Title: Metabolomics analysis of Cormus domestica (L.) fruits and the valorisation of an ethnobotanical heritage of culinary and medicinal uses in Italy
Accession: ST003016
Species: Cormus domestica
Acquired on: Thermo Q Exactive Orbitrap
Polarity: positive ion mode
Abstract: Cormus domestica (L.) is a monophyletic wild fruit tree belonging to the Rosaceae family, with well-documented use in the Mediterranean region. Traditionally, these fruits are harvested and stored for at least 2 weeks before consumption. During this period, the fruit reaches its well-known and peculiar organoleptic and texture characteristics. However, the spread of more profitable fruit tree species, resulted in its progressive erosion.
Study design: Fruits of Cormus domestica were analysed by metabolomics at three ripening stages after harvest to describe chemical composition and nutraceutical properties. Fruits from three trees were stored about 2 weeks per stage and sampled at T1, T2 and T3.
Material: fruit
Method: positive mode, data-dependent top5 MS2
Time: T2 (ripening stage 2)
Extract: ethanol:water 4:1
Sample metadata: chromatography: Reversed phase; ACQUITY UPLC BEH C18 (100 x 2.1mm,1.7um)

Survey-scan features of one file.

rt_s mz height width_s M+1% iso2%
426 177.0882 1.1e6 4 - -
426 425.2143 1.1e6 48 26 -
427 265.1045 8.8e5 3 - -
427 321.1671 8.7e5 6 - -
428 369.1881 2.0e6 6 22 -
428 211.1299 1.9e6 4 - -
428 313.1620 1.9e6 6 - -
428 325.1988 8.5e5 10 - -
428 305.1358 6.8e5 5 - -
429 427.2299 4.6e6 4 24 -
429 263.1616 1.3e6 8 - -
429 207.1741 1.2e6 6 - -
429 290.9864 8.2e5 238 - -
430 265.1772 3.6e6 6 14 -
430 214.0893 2.7e6 11 9 -
430 236.0713 2.4e6 4 - -
430 265.1408 2.2e6 4 - -
430 135.9817 1.0e6 111 - -
430 219.0263 1.0e6 114 - -
431 244.2057 4.3e6 4 17 -
431 241.1770 1.6e6 4 - -
431 249.1476 9.1e5 6 - -
431 149.1323 6.9e5 8 - -
432 383.2036 4.7e6 5 20 -
432 283.1878 3.0e6 3 - -
432 588.4091 1.2e6 3 66 -
432 181.1584 9.0e5 5 - -
432 163.1479 8.4e5 6 - -
432 305.1721 7.8e5 6 - -
433 279.1565 6.3e6 4 16 -
433 277.1409 3.1e6 5 14 -
433 239.1640 2.5e6 4 15 -
433 439.2299 2.3e6 10 23 -
433 162.9915 1.2e6 15 - -
433 357.1881 8.2e5 5 - -
435 217.1432 5.2e6 4 11 -
435 203.1275 3.2e6 5 - -
435 353.1932 1.5e6 4 - -
435 185.1173 8.6e5 4 - -
435 143.0336 1.5e6 101 - -
435 203.0487 1.3e6 6 - -
436 235.1690 9.3e5 5 - -
436 217.1796 8.9e5 5 - -
437 265.1045 4.4e6 4 14 -
437 271.1902 1.1e6 8 - -
437 469.2041 1.0e6 5 - -
438 334.2738 3.2e6 4 24 -
438 307.1514 2.3e6 8 16 -
438 209.1508 1.8e6 4 - -
438 327.1778 9.1e5 37 - -
438 151.1480 8.7e5 5 - -
438 285.1693 8.0e5 9 - -
439 144.1381 2.8e6 4 - -
439 261.1459 1.7e6 4 - -
439 135.0803 1.0e6 6 - -
439 241.1407 3.5e6 5 11 -
439 209.1144 2.9e6 6 11 -
439 187.1327 1.7e6 5 - -
440 239.1616 6.2e6 4 11 -
440 199.1691 1.7e6 9 - -
441 293.1721 4.5e6 9 - -
441 265.1045 3.7e6 4 - -
441 223.1301 1.7e6 32 - -
443 644.9514 1.3e6 4 97 -
443 443.2250 1.2e6 8 - -
443 162.9914 1.2e6 7 - -
443 244.2269 8.3e5 3 - -
443 195.0779 1.7e6 3 - -
443 311.1830 1.1e6 23 - -
443 173.0960 8.7e5 3 - -
443 319.1878 8.6e5 5 - -
444 239.1250 1.6e6 5 - -
444 381.1881 1.5e6 10 - -
444 283.1879 1.4e6 5 - -
444 203.0487 1.3e6 8 - -
445 265.1772 4.2e6 4 15 -
446 162.9914 1.1e6 3 - -
447 389.2506 1.8e6 8 19 -
447 367.1725 1.0e6 44 - -
448 191.1640 6.4e6 3 9 -
448 353.1933 2.0e6 5 - -
448 192.1381 1.7e6 3 - -
448 236.2218 1.3e6 3 - -
448 115.1116 1.1e6 4 - -
448 251.1252 2.5e6 4 - -
448 179.1037 2.0e6 3 - -
448 139.1116 1.9e6 6 - -
448 261.1096 1.3e6 5 - -
448 157.1222 1.2e6 5 - -
449 293.1358 1.5e6 4 - -
449 241.1771 1.4e6 4 - -
449 162.9915 1.2e6 11 - -
450 429.2457 2.1e6 5 23 -
450 295.1515 1.6e6 6 - -
450 679.5116 1.0e6 4 81 -
450 178.1225 7.4e5 12 - -
450 336.2895 7.3e5 9 - -
451 701.4934 2.6e6 3 74 -
451 281.1358 1.7e6 3 - -
451 255.1566 1.6e6 6 - -
451 365.1932 1.3e6 8 - -
451 690.5025 8.2e5 3 88 -
452 275.1615 1.4e6 6 - -
452 253.1796 1.3e6 6 - -
452 221.1509 1.2e6 4 - -
452 272.2582 8.2e5 8 - -
452 215.1640 7.6e5 6 - -
452 237.1457 2.6e6 4 - -
452 171.1377 1.1e6 6 - -
452 193.1195 1.0e6 4 - -
452 151.1480 7.6e5 3 - -
452 229.1797 7.0e5 3 - -
453 265.1772 3.9e6 6 - -
454 369.1881 4.9e6 8 20 -
454 241.1407 1.9e6 6 - -
454 199.1300 1.6e6 5 - -
455 163.0388 3.5e6 4 - -
455 385.2194 3.3e6 5 20 -
455 181.0493 3.0e6 4 - -
455 263.1616 2.6e6 5 13 -
455 268.1542 1.2e6 3 - -
455 183.1742 1.1e6 5 - -
455 471.2199 9.8e5 6 - -
456 281.1722 4.7e6 8 16 -
456 429.2457 2.1e6 5 19 -
456 265.1408 1.4e6 4 - -
456 141.1272 9.6e5 8 - -
457 758.0353 2.5e6 4 90 -
457 173.1646 1.4e6 4 - -
457 736.0536 1.1e6 4 85 -
457 747.0444 1.0e6 4 79 -
457 197.1145 8.6e5 4 - -
458 209.1535 1.4e6 4 - -
458 172.1694 1.3e6 4 - -
459 395.1674 2.0e6 3 - -
460 239.1251 1.9e6 5 - -
460 181.1221 1.5e6 5 - -
460 221.1145 1.5e6 3 - -
460 162.9913 1.2e6 4 - -
460 199.1328 9.1e5 3 - -
460 293.1358 1.1e6 4 - -
461 447.2197 2.1e6 4 - -
461 335.1826 1.3e6 18 - -
462 550.7148 9.1e5 3 102 -
463 151.1480 4.2e6 3 - -
463 229.1796 3.1e6 3 - -
463 814.5774 1.9e6 5 98 -
463 169.1585 1.6e6 3 - -
463 215.1640 1.6e6 4 - -
463 197.1536 1.2e6 9 - -
463 337.1983 1.2e6 6 - -
463 528.7325 1.1e6 4 81 -
463 232.1906 8.7e5 3 - -
463 803.5861 7.5e5 3 84 -
463 792.5955 6.8e5 3 89 -
464 186.2214 2.0e6 3 - -
464 139.0544 1.5e6 245 - -
464 141.9585 3.3e6 58 - -
464 263.1616 1.9e6 4 - -
464 221.1507 1.4e6 5 - -
464 363.1775 7.4e5 10 - -
464 183.1379 7.0e5 27 - -
465 244.2269 1.2e6 3 - -
465 233.1509 1.2e6 4 - -
465 437.2143 9.7e5 5 - -
467 239.1614 5.0e6 3 - -
467 241.1406 1.7e6 10 - -
467 261.1459 1.0e6 7 - -
468 223.1687 2.1e6 6 - -
468 359.2037 1.5e6 4 - -
468 115.0388 1.4e6 54 - -
468 265.1772 1.2e6 10 - -
468 871.1195 1.1e6 5 106 -
468 588.4092 1.1e6 4 112 -
468 566.4275 9.0e5 5 108 -
468 205.1584 8.1e5 5 - -
469 277.1773 6.2e6 5 17 -
469 255.1953 3.9e6 5 16 -
469 141.9584 3.7e6 5 - -
469 539.2095 1.7e6 3 - -
469 237.1846 1.5e6 6 - -
469 325.1620 1.0e6 5 - -
469 172.2058 1.0e6 4 - -
470 162.9916 1.1e6 10 - -
471 277.1409 2.5e6 4 - -
471 255.1588 2.0e6 4 - -
471 334.2739 7.1e5 5 - -
472 256.0458 1.9e6 4 - -
472 278.0279 1.6e6 4 - -
472 604.1219 7.3e5 4 108 -
473 203.0487 1.5e6 18 - -
473 246.2425 1.1e6 3 - -
473 626.1041 9.1e5 5 125 -
473 267.1929 3.3e6 4 13 -
473 336.2895 8.3e5 4 - -
473 227.1040 7.3e5 3 - -
475 244.1905 4.0e6 4 - -
475 266.1725 3.9e6 4 - -
475 226.1798 2.7e6 3 - -
475 423.2351 6.9e5 25 - -
476 346.3102 6.7e6 9 24 -
476 297.1960 1.4e6 6 - -
476 202.2163 1.4e6 3 - -
476 187.1803 9.1e5 3 - -
476 195.1351 8.7e5 3 - -
477 211.1301 5.5e6 3 - -
477 351.1776 2.5e6 9 19 -
477 237.1457 2.1e6 7 12 -
477 249.1846 1.7e6 4 - -
477 210.9992 1.2e6 3 - -
477 271.1666 9.6e5 3 - -
478 262.0329 2.3e6 5 - -
478 240.0509 1.4e6 5 - -
478 228.2320 9.8e5 4 - -
478 367.2090 9.4e5 40 - -
478 229.1796 8.9e5 14 - -
479 282.2038 6.6e6 4 16 -
479 228.1956 5.4e6 4 16 -
479 250.1775 5.1e6 4 - -
479 141.9584 4.1e6 7 - -
479 247.1302 1.9e6 4 - -
479 225.1485 1.6e6 4 - -
479 165.1272 1.5e6 4 - -
480 279.0932 6.0e6 5 19 -
480 301.0751 3.3e6 3 20 -
480 447.2925 1.9e6 6 21 -
480 265.1408 9.6e5 5 - -
480 249.1459 8.3e5 6 - -
481 129.0521 4.5e6 102 - -
481 141.9585 4.1e6 10 - -
482 295.1881 1.9e6 5 - -
482 225.1959 7.5e5 3 - -
483 248.1044 2.5e6 3 - -
483 226.1224 2.5e6 3 - -
483 203.0487 1.2e6 8 - -
483 323.1828 9.0e5 19 - -
483 335.2190 8.8e5 5 - -
483 347.1827 8.5e5 6 - -
484 194.1514 3.3e6 3 - -
484 198.1851 8.5e5 3 - -
486 239.1251 6.1e6 4 13 -
486 346.3102 3.3e6 4 - -
486 217.1432 2.8e6 4 - -
486 383.1676 1.4e6 4 - -
486 267.1929 3.0e6 4 16 -
486 245.1510 2.0e6 6 14 -
486 247.1666 1.6e6 6 - -
486 207.1741 1.0e6 7 - -
486 411.2351 1.0e6 11 - -
486 362.3051 9.7e5 6 - -
486 225.1847 7.2e5 13 - -
487 223.1674 2.3e6 6 - -
487 261.1459 2.1e6 5 - -
487 105.0333 1.6e6 3 - -
487 349.1983 9.1e5 15 - -
487 205.1585 7.9e5 5 - -
487 221.1533 7.4e5 5 - -
487 363.2139 7.4e5 9 - -
487 305.2086 6.8e5 6 - -
488 251.1615 2.8e6 4 - -
488 243.1953 9.7e5 5 - -
488 281.2086 7.7e5 6 - -
489 348.3259 5.2e6 8 24 -
489 291.1565 2.2e6 4 - -
489 269.1746 1.4e6 4 - -
489 184.9853 1.6e6 145 - -
489 527.3342 1.4e6 4 30 -
489 319.1878 1.2e6 10 - -
489 186.9809 6.8e5 144 - -
490 125.9861 4.8e6 97 - -
490 142.0348 2.2e6 143 - -
490 383.2038 1.1e6 5 - -
490 235.1302 9.1e5 6 - -
490 195.1380 7.8e5 6 - -
491 173.9847 5.9e6 104 - -
491 319.1515 2.7e6 3 - -
491 297.1693 2.6e6 4 - -
491 308.1854 1.7e6 3 - -
491 330.1674 1.4e6 3 - -
491 150.9687 1.0e6 180 - -
492 246.2426 1.4e6 4 - -
492 367.1726 1.3e6 4 - -
493 346.3103 3.9e6 3 24 -
493 253.1408 1.4e6 5 - -
494 249.2059 1.6e6 4 - -
494 194.1175 1.3e6 5 - -
494 193.1196 1.2e6 3 - -
494 348.9899 1.5e6 5 - -
494 350.9869 1.3e6 5 - -
494 327.0080 1.3e6 5 - -
495 255.1565 6.4e6 4 14 -
495 329.0050 1.2e6 5 - -
496 141.9585 4.0e6 12 - -
496 127.9792 2.4e6 168 - -
496 171.1378 1.4e6 6 - -
496 423.1987 7.1e5 5 - -
497 317.1358 6.9e6 4 19 -
497 197.1508 2.4e6 3 - -
497 237.1458 2.4e6 5 - -
497 149.0231 1.5e6 6 - -
497 277.1432 1.4e6 4 - -
497 311.1832 1.1e6 10 - -
497 215.1640 8.1e5 5 - -
498 172.1694 2.5e6 5 - -
498 461.2355 1.3e6 3 - -
498 194.1513 8.6e5 3 - -
498 276.2685 6.1e6 4 20 -
498 267.1565 2.6e6 5 - -
498 163.0388 1.5e6 6 - -
498 181.1585 6.7e5 6 - -
499 259.0940 2.4e6 4 - -
499 409.2194 1.4e6 52 26 -
499 353.2299 7.2e5 18 - -
500 125.9861 4.5e6 79 - -
500 275.1616 4.2e6 4 17 -
500 253.1797 2.6e6 5 15 -
500 140.0680 1.7e6 100 - -
500 235.1692 1.0e6 4 - -
500 209.1534 7.2e5 4 - -
501 346.3103 4.3e6 4 - -
501 527.3341 4.1e6 5 37 -
501 263.1253 1.8e6 3 - -
501 181.1222 1.0e6 5 - -
501 505.3521 8.0e5 3 - -
502 367.1726 9.4e5 3 - -
502 469.3310 9.1e5 5 - -
502 299.1828 2.4e6 3 - -
502 351.2140 1.0e6 16 - -
502 437.1932 9.1e5 3 - -
502 250.1185 7.0e5 3 - -
504 348.3259 3.0e6 3 - -
504 244.2269 2.4e6 3 - -
504 351.1776 1.7e6 4 - -
504 305.2086 1.3e6 5 - -
504 187.1327 1.3e6 5 - -
504 201.1483 1.3e6 5 - -
504 191.1793 1.3e6 4 - -
504 321.2035 9.8e5 11 - -
504 272.2582 9.1e5 6 - -
504 311.2198 8.4e5 6 - -
505 255.1564 6.4e6 4 13 -
506 385.2194 2.2e6 4 - -
506 307.1878 2.2e6 6 14 -
506 185.9745 1.9e6 244 - -
506 151.0051 4.5e6 231 - -
506 170.0962 8.6e5 6 - -
507 309.2034 5.9e6 4 15 -
508 227.1639 2.6e6 4 - -
508 209.1535 1.5e6 4 - -
508 203.0486 1.3e6 4 - -
508 505.3342 1.3e6 6 24 -
508 343.2090 1.1e6 3 - -
509 249.1095 9.8e5 3 - -
510 252.2320 5.7e6 4 - -
510 143.1065 4.0e6 4 - -
510 317.1722 3.2e6 3 17 -
510 277.1792 1.6e6 4 - -
511 415.2112 6.7e6 3 27 -
511 348.3259 3.4e6 3 24 -
511 432.2378 3.3e6 3 - -
511 453.1671 2.8e6 3 - -
511 460.2690 2.3e6 3 - -
511 149.0959 2.2e6 3 - -
511 119.0853 7.3e5 5 - -
512 346.3102 5.0e6 3 26 -
512 269.1723 8.1e5 5 - -
513 118.9789 6.7e6 145 3 -
513 141.9584 3.9e6 14 - -
513 228.2320 1.4e6 4 - -
513 306.2637 1.4e6 4 - -
513 267.2317 1.2e6 3 - -
513 383.1998 9.0e5 5 - -
513 319.1878 8.1e5 6 - -
514 307.2242 5.4e6 4 20 -
514 181.1221 4.4e6 4 - -
514 203.1040 2.5e6 5 - -
514 160.0054 1.2e6 120 - -
514 311.2195 9.1e5 5 - -
515 245.1146 7.4e6 4 14 -
515 105.0334 2.5e6 4 - -
515 167.0702 1.4e6 3 - -
515 263.1616 1.2e6 5 - -
515 132.9581 5.6e6 201 - -
516 341.1568 5.6e6 4 17 -
516 319.1750 8.6e5 4 - -
516 258.2790 8.4e5 3 - -
517 309.2038 3.0e6 6 17 -
517 615.4034 1.9e6 3 - -
517 253.1796 1.5e6 5 - -
517 637.3849 1.1e6 3 - -
517 265.1772 1.1e6 7 - -
517 327.1783 8.5e5 5 - -
517 241.1775 7.6e5 5 - -
518 275.1615 2.2e6 5 - -
518 308.1852 1.0e6 3 - -
519 253.1408 5.4e6 4 14 9
519 141.9584 3.4e6 7 - -
519 231.1588 2.1e6 4 - -
519 335.2190 3.7e6 8 19 -
519 129.1272 2.4e6 4 - -
